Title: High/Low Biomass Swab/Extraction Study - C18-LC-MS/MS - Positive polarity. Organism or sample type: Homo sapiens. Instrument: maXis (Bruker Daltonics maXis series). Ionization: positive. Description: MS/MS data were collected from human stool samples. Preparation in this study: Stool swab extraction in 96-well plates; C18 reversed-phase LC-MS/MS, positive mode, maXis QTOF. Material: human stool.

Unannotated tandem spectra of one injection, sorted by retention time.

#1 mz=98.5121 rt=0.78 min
strong (>30%): 87.0043 96.0097 97.0074
medium (5-30%): 77.9977 78.9965 79.0283 88.0043 88.0233 90.0021 91.0140

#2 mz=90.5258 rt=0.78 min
strong (>30%): 79.0196 88.0240
medium (5-30%): 79.9358

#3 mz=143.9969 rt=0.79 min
strong (>30%): 84.9589 97.1006 99.9701 102.9722 107.0836 116.9826 117.0364 117.9601 125.9867 126.1015 126.9626 127.0709 127.1037 144.0006

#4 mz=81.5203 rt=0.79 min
strong (>30%): 79.0177

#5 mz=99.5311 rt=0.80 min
strong (>30%): 78.0012 79.0194 87.0058 88.0219 90.0077 96.0105 97.0273

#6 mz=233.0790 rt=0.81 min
strong (>30%): 233.0776
medium (5-30%): 132.1057 135.0769 148.0534 153.1009 165.0066 172.0996 185.0115 188.0254 209.0022 211.0566 215.0789 217.0427 230.0043

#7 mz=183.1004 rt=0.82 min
strong (>30%): 159.9718 183.0984
medium (5-30%): 97.9662 113.9660 123.0592 125.0579 137.0272 137.0960 142.9620 165.0296 165.0551 165.0878 167.0792 177.9834

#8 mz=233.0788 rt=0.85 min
strong (>30%): 233.0794
medium (5-30%): 113.0636 163.0764 172.0975 173.1181 187.0099 192.1177 193.0282 197.0794 198.1162 198.1526 209.0482 209.0680 218.0720

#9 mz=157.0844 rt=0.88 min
strong (>30%): 157.0850
medium (5-30%): 95.0349 98.0471 116.9997 121.9719 135.0236 137.0224 137.0690 139.1109 141.0580 141.0954 145.0399 155.0256 155.0504

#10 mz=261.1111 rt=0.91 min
strong (>30%): 101.0604 107.0858 123.0906 124.9787 172.0758 176.9292 185.0925 203.0549 231.0788 232.9018 238.0301 238.1498 242.0159 245.1374

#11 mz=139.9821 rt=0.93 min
strong (>30%): 97.0645 116.9661 118.0452 139.9834
medium (5-30%): 82.0219 94.0664 97.0144 98.9841 100.0377 112.0469 112.0722 121.0454 121.9698 132.0577

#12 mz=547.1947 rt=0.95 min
strong (>30%): 337.1074
medium (5-30%): 188.0690 210.9785 239.0497 307.1763 315.1160 317.2088 338.1064 339.1124 353.9773 359.0376 365.1578 416.0809 482.9172

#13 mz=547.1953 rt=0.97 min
strong (>30%): 337.1045
medium (5-30%): 188.0663 232.1258 233.0765 247.0182 304.0205 307.1764 311.0494 338.1097 407.0503 459.0159 481.2715 527.9891 538.4980

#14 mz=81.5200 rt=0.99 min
strong (>30%): 79.0181

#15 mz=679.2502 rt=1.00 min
strong (>30%): 337.1041 365.1350 366.1374
medium (5-30%): 203.1089 319.0387 338.1084 340.4118 365.4249 482.1093 518.4979 529.5847 530.0377 551.3397 562.5252

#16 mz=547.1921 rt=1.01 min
strong (>30%): 337.1060
medium (5-30%): 149.0566 201.0796 205.0981 219.0596 233.0800 253.0100 285.9621 287.1097 338.1075 347.1652 365.1362 400.0808 403.0570

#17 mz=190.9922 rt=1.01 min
strong (>30%): 87.0437 105.0342 105.9921 130.0884 131.0878 142.0578 149.9691 162.1308 167.9756 173.0787
medium (5-30%): 113.1292 125.9938 136.9644 179.0407

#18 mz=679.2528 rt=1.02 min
strong (>30%): 337.1025 365.1343
medium (5-30%): 249.0379 255.0856 284.9611 301.9753 311.8951 316.9434 359.8406 366.1405 367.1487 485.1087 486.5768 535.0618

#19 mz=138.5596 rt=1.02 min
strong (>30%): 97.0497 98.9553 114.9721 116.9624 118.9759 119.0605 121.0385 121.9721 129.0500
medium (5-30%): 96.9576 121.0560 129.1291

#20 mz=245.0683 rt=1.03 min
strong (>30%): 97.9941 98.0551 113.0636 137.0412 151.1148 167.0586 172.0966 179.1045 186.1148 199.0665 222.9365 227.0708 228.1326 239.0590

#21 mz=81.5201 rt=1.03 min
strong (>30%): 79.0172

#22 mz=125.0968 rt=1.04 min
strong (>30%): 80.0532 84.9602 90.0153 97.1026 107.0653 107.0822 111.0390 120.9816 122.0687

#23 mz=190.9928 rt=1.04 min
strong (>30%): 130.0873 149.9707 167.9772 168.9778
medium (5-30%): 93.0529 114.0297 121.9764 129.0184 138.1396 159.0294 169.9751 173.0893 174.9594 179.0806

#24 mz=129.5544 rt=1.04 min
strong (>30%): 83.0515 97.0281 97.9950 101.0545 106.0321 107.0056 107.1044 109.0618 111.0451 111.0830 112.0743 113.0594 118.0451 127.0544

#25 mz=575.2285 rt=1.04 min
strong (>30%): 365.1386 366.1405 529.0312
medium (5-30%): 125.0900 149.0663 206.0978 245.0162 262.1052 265.9832 285.0718 337.0990 417.1970 434.0775 557.1343

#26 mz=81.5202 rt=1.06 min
strong (>30%): 79.0180 79.5221

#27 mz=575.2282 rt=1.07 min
strong (>30%): 233.0930 261.1138 337.1020 365.1389 366.1460
medium (5-30%): 225.0499 227.0677 335.6815 338.1043 349.8671 386.1307 413.0407 435.0820 536.0553

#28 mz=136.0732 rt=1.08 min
strong (>30%): 88.0603 89.0595 105.0341 109.1011 118.9367 119.0495 126.0438 136.0769
medium (5-30%): 126.1684

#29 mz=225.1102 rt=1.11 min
strong (>30%): 95.0872 97.9683 97.9880 101.9457 120.0821 141.9567 143.9955 163.0737 163.1016 165.0702 166.0743 167.0694 217.0805 225.1119

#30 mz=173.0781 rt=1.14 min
strong (>30%): 109.0721 113.0952 118.0473 125.0965 133.0167 137.0621 138.0652 140.0459 143.9968 144.0480 155.1064 158.0155 166.0245 173.0743

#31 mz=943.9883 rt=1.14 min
strong (>30%): 253.0889 451.4691 453.8294 518.0585 563.0389 570.0000 607.4882 620.6672 625.2176 667.3604 731.5886 777.2082 782.5995 943.9789

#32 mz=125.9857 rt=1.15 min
strong (>30%): 83.0877 84.9591 91.0102 96.9576 97.9894 99.0814 113.0064 113.0593 120.0473 123.0392 124.0536
medium (5-30%): 95.0504 107.0796 109.0617

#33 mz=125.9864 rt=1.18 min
strong (>30%): 79.0052 83.0475 84.9582 85.0620 90.0208 96.0786 97.1025 98.0924 99.0783 106.0390 107.0569 113.0381 115.0317 124.0358

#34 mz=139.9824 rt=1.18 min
strong (>30%): 121.0439 127.0523 139.9832
medium (5-30%): 82.0263 98.9568 116.9331 116.9663 118.0429 119.9732 122.0202 123.0458 123.0779 129.0431 131.0542

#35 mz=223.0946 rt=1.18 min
strong (>30%): 97.9900 141.0523 141.9585 143.1117 152.0129 156.9824 165.0549 187.1511 201.0795 204.1613 204.9489 207.1636 211.0643 223.0918

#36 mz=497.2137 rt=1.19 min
strong (>30%): 337.1045
medium (5-30%): 180.1462 181.0546 183.1124 197.0010 211.0303 249.0407 308.9208 311.2595 333.0420 338.1125 339.9641 340.2904 478.1445

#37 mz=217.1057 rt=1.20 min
strong (>30%): 95.0892 105.0505 178.0629 183.1045 184.0608 184.2010 195.0535 204.0486 207.0582 217.1052
medium (5-30%): 172.0550 174.1083 193.9532 202.0561

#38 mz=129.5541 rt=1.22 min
strong (>30%): 83.0478 84.0437 88.0231 102.9681 109.0264 111.0452 111.9627 112.0826 113.0595 115.9998 117.0407 118.0419 127.0496

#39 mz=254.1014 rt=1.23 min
strong (>30%): 96.0533 98.9885 129.0861 156.9725 165.0959 172.0976 189.1229 195.1038 196.9649 218.0954 228.0334 230.9549 231.0335 254.1021

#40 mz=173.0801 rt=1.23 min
strong (>30%): 84.9612 97.0144 109.0997 133.9217 150.0096 158.0280 159.0945 161.1878 173.0808
medium (5-30%): 85.0602 132.0417 147.0294 148.9764 156.1149

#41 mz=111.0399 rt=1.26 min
strong (>30%): 84.9556 88.0249 93.0318 97.0271 100.0297 111.0410

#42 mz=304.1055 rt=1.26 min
strong (>30%): 105.0280 154.0642 169.0844 190.1166 199.0688 205.0827 245.0725 257.0770 282.8871 288.0670 302.1155
medium (5-30%): 160.9884 246.0728 254.8853

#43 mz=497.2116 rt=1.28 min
strong (>30%): 337.1044
medium (5-30%): 185.0844 188.0689 261.0612 261.0965 289.1378 307.0264 308.0166 313.1989 318.2613 338.1137 352.0124 355.1152 363.0381

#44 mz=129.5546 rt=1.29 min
strong (>30%): 83.0823 84.9589 86.0164 88.0735 100.0337 107.0940 113.0618 118.0481 118.9693 123.0790 126.0457 127.0499
medium (5-30%): 123.0393 127.0185

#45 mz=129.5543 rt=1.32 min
strong (>30%): 93.0683 109.0410 110.0419 111.0802 111.9669 112.0111 112.0869 112.9896 118.0041 118.0452
medium (5-30%): 111.0432 113.9660

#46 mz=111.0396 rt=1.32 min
strong (>30%): 87.0009 88.0213 91.0519 97.0340 99.0281
medium (5-30%): 99.9045 100.0934

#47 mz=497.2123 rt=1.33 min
strong (>30%): 337.1051 338.1082
medium (5-30%): 156.1417 222.0447 229.0644 314.0793 317.9706 322.0464 344.0419 348.9715 351.1178 365.1338 372.1215 378.9564

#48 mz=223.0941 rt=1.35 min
strong (>30%): 109.0430 141.0972 141.9605 149.0250 152.9705 177.0244 180.0161 182.9747 183.0983 197.0848 201.0964 206.0948 207.1394 223.0937

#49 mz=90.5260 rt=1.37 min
strong (>30%): 79.0194 88.0239
medium (5-30%): 85.5174 88.5237 90.5291

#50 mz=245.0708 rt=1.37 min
strong (>30%): 96.0884 113.0593 133.1085 145.0688 153.0948 180.0850 182.0916 187.0534 196.1371 199.0691 204.9312 206.0378 228.1580 235.0808

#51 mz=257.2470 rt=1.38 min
strong (>30%): 84.0437 89.0608 117.0902 176.0840 184.0715 198.0518 219.0478 239.1560 248.0849 257.2477
medium (5-30%): 99.1211 145.1239 148.9935 195.1224

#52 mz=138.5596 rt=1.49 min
strong (>30%): 83.0823 88.0194 91.0557 97.0477 97.9861 107.0837 109.0680 111.9900 114.9658 116.9654 117.0319 121.9654 126.0412 126.9827

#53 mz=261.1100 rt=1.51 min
strong (>30%): 82.0273 105.0333 125.0965 132.1023 143.1044 143.9907 155.1074 162.0800 174.0741 198.1143 205.0515 230.0674 243.0811 251.1821

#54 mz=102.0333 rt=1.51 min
strong (>30%): 79.0184 88.0247 97.0283
medium (5-30%): 84.9574 88.1052 91.0272 100.0388

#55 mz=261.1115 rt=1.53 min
strong (>30%): 95.0504 101.0583 102.9680 114.0869 116.9631 125.0957 188.0961 197.0428 199.0602 213.9720 217.0981 218.0806 230.0824 252.0871

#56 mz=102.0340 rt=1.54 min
strong (>30%): 79.0172 88.0214 97.0293 98.0294
medium (5-30%): 84.9593

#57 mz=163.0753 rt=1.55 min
strong (>30%): 84.0436 92.0296 105.0330 110.0126 112.0341 124.0447 138.9855 139.9824 140.9850 151.0437 151.0670 163.0774
medium (5-30%): 97.9900 126.1148

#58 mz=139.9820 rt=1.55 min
strong (>30%): 95.0833 97.9920 98.9541 100.0316 108.0322 109.0389 113.0952 116.9671 118.0439 120.0429 124.0026 127.0508 129.0499 139.9808

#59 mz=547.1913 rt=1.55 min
strong (>30%): 233.0774 337.1065 338.1074
medium (5-30%): 188.0770 287.8510 291.0251 299.9261 336.0638 358.7133 364.9040 366.0937 420.0073 482.8687 511.1307

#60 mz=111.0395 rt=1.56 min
strong (>30%): 79.0178 88.0236 97.0320 99.0141 100.0336 106.0308 111.0389

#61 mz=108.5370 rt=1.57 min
strong (>30%): 87.0039 97.0300 98.0117 106.0370 107.0220

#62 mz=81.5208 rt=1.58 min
strong (>30%): 79.0174 79.5204

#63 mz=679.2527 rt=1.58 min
strong (>30%): 337.1044 365.1359
medium (5-30%): 257.0580 296.0927 338.1020 346.1212 366.1367 376.4294 460.1153 480.0552 493.5614 500.9297 530.0650 552.9933

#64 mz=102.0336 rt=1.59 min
strong (>30%): 79.0176 88.0229 97.0276
medium (5-30%): 78.8922 84.9598 88.0418 89.0239 100.0335 100.1093
weak (<5%): 97.1267

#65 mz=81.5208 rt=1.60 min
strong (>30%): 79.0151 79.5009

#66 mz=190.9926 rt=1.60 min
strong (>30%): 87.0437 130.0872 143.9955 166.9766 167.9783 181.0692
medium (5-30%): 97.1045 102.9701 105.0342 139.9824 155.0678 155.1049 162.0079 188.0199

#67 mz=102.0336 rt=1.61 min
strong (>30%): 79.0195 84.9591 88.0227 91.0235 97.0260
medium (5-30%): 88.0697

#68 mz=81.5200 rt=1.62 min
strong (>30%): 79.0156 79.5221 79.9518

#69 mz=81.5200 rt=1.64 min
strong (>30%): 79.0194 79.5181

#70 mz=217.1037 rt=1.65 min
strong (>30%): 99.0439 105.0330 106.0370 140.0818 144.0800 155.1099 178.1007 217.1034
medium (5-30%): 97.9920 111.0745 116.0019 125.9898 127.1149 194.9381

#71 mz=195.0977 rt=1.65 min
strong (>30%): 99.0122 105.0321 109.1012 133.0901 136.0687 141.9849 151.0951 166.9891 167.9701 171.9976 175.8071 176.1051 176.9319 195.0989

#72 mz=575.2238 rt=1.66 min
strong (>30%): 261.1140 337.1002 338.1044 365.1362 366.1433
medium (5-30%): 149.0589 160.8724 232.0923 396.9768 434.0813 460.1749 465.0670 475.9561 572.2141

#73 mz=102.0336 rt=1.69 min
strong (>30%): 88.0229 97.0295
medium (5-30%): 79.0178 84.0109 84.9611 87.9485 88.1033 91.0242 100.0305 102.0361

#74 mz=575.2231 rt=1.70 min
strong (>30%): 337.0996 365.1352 366.1360
medium (5-30%): 179.0326 261.1110 276.0208 297.0685 297.2809 301.9820 338.0980 367.1523 393.2462 440.1811 488.0863

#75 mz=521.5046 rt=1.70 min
strong (>30%): 267.0574 285.0817 334.0806 337.1041 365.1281 414.9420 463.2337 498.5163 507.4967
medium (5-30%): 153.0861 325.8717 338.1009 395.9001 437.0291

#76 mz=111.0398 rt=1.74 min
strong (>30%): 79.0441 88.0193 97.0285 99.0102 106.0349
medium (5-30%): 88.9000 97.0730 99.8547

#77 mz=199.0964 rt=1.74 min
strong (>30%): 106.9952 118.0515 123.0451 127.0498 127.0744 129.9753 156.9948 159.0568 159.9652 166.0321 168.0106 172.1357 179.0857 199.0935

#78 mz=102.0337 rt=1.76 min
strong (>30%): 79.0176 88.0229 97.0277
medium (5-30%): 80.0335 85.0289 90.9930 92.0391
weak (<5%): 91.0234 100.0276

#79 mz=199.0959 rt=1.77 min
strong (>30%): 95.0872 109.1032 116.0061 123.0436 141.0877 145.0183 155.0107 155.0701 165.0549 166.0423 168.9680 177.9870 181.0824 186.0457

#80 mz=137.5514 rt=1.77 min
strong (>30%): 97.0280 97.9900 108.0301 109.0658 110.9781 126.0484

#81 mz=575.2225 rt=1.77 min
strong (>30%): 261.1028 327.0461 337.1014 338.1029 365.1323 413.0485
medium (5-30%): 163.0762 225.0766 233.0776 269.9730 292.1848 371.1591 390.0510 501.1117

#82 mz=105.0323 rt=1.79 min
strong (>30%): 77.0366 90.0227 95.0471 105.0340
medium (5-30%): 88.0193 92.0182

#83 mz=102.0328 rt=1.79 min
strong (>30%): 79.0173 88.0220 97.0301
medium (5-30%): 78.8869 80.0158 84.9585 87.9988 91.0263 97.0124 100.0317

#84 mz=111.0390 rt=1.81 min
strong (>30%): 79.0182 87.0020 88.0247 91.0291 93.0452 97.0276 99.0126 100.0277 106.0350
medium (5-30%): 87.0780 99.0379 100.8946

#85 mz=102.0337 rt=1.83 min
strong (>30%): 79.0179 88.0236 97.0293
medium (5-30%): 84.9612 88.9507 100.0364

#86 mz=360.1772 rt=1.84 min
strong (>30%): 105.0353 163.0755
medium (5-30%): 140.0435 181.0582 184.0930 199.0587 251.0938 261.0933 271.0490 273.1216 275.0604 304.1486 338.0789 346.0989

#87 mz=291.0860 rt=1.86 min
strong (>30%): 123.0481 139.0396 141.0500 153.0521 167.1331 181.0520 215.1429 229.1064 233.0338 233.0783 245.0391 257.0707 270.0581 272.0253

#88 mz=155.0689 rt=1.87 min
strong (>30%): 94.0760 98.9766 105.0341 117.0198 128.0176 130.9814 131.0565 134.0690 137.0650 137.0970 138.0984 142.0671 152.0424 155.0703

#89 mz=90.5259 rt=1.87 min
strong (>30%): 79.0183 88.0229
medium (5-30%): 84.9649 88.0996

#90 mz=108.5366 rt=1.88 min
strong (>30%): 89.5067 96.5137 97.5105 98.5138
medium (5-30%): 86.7926

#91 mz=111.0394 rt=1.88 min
strong (>30%): 87.0057 88.0216 97.0280 109.0327
medium (5-30%): 79.0165 97.9212 98.0058 98.0275 99.0127 108.0199 111.0432
